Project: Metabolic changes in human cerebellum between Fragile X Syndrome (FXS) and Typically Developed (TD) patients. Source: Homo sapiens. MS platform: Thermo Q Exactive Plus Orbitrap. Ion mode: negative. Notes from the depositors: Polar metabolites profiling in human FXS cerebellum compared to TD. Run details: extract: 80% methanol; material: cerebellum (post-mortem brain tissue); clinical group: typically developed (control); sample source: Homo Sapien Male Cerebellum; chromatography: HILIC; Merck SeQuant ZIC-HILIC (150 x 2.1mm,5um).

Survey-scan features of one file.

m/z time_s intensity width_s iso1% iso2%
106.040 832 1.4e6 6 - -
109.039 832 4.1e5 15 - -
83.024 832 2.7e5 6 - -
89.023 835 5.6e5 9 - -
143.107 841 4.1e5 16 - -
83.024 844 3.3e5 12 - -
109.039 845 4.1e5 7 - -
117.927 848 4.9e5 10 - -
94.979 849 4.4e5 10 - -
143.107 849 4.1e5 12 - -
166.053 854 5.2e5 35 - -
109.039 857 5.7e5 16 7 -
106.040 858 1.6e6 23 6 -
83.024 858 4.0e5 13 - -
145.051 858 3.4e5 23 - -
136.051 858 2.9e5 25 - -
117.927 861 5.0e5 13 - -
90.932 861 4.1e5 38 - -
107.035 862 5.5e5 25 - -
109.039 865 4.5e5 7 - -
94.979 871 4.7e5 10 - -
143.107 871 4.0e5 4 - -
166.053 874 5.2e5 9 - -
143.107 877 4.0e5 7 - -
109.040 881 4.7e5 6 - -
132.056 883 3.8e5 12 5 -
94.979 884 4.6e5 7 - -
117.927 887 4.4e5 6 - -
109.039 887 3.6e5 6 - -
94.979 889 4.3e5 15 - -
325.185 890 1.4e6 3 20 4
311.169 890 9.8e5 3 18 4
339.200 890 7.5e5 3 20 4
143.107 892 4.1e5 20 - -
117.927 893 4.4e5 7 - -
90.932 894 4.0e5 6 - -
166.053 896 5.2e5 17 - -
143.107 905 3.7e5 4 - -
94.979 906 4.4e5 4 - -
109.039 906 4.3e5 22 - -
90.932 906 3.9e5 15 - -
166.053 910 5.1e5 26 - -
94.979 910 4.9e5 10 - -
132.056 910 3.0e5 7 - -
143.107 915 4.2e5 10 - -
89.023 916 6.1e5 36 - -
90.932 916 3.7e5 49 - -
106.040 919 1.6e6 36 - -
109.039 919 5.3e5 10 - -
132.056 919 3.8e5 19 - -
145.051 919 3.5e5 30 - -
122.035 919 2.7e5 30 - -
143.107 923 4.0e5 10 - -
94.979 925 4.6e5 13 - -
143.107 929 4.1e5 4 - -
94.979 931 4.7e5 12 - -
117.927 934 4.3e5 10 - -
143.107 941 4.3e5 10 - -
117.927 948 4.3e5 13 - -
132.056 948 3.6e5 6 - -
94.992 948 2.8e5 12 - -
89.023 954 6.0e5 44 - -
143.107 954 4.3e5 10 - -
93.033 958 1.1e6 6 - -
132.056 958 3.8e5 23 - -
117.927 960 4.5e5 7 - -
117.927 964 4.3e5 9 - -
143.107 964 4.1e5 12 - -
94.992 964 2.7e5 7 - -
94.979 969 4.2e5 13 - -
83.024 970 3.3e5 42 - -
117.927 974 4.4e5 12 - -
94.979 979 4.4e5 9 - -
143.107 983 4.0e5 12 - -
117.927 987 4.6e5 9 - -
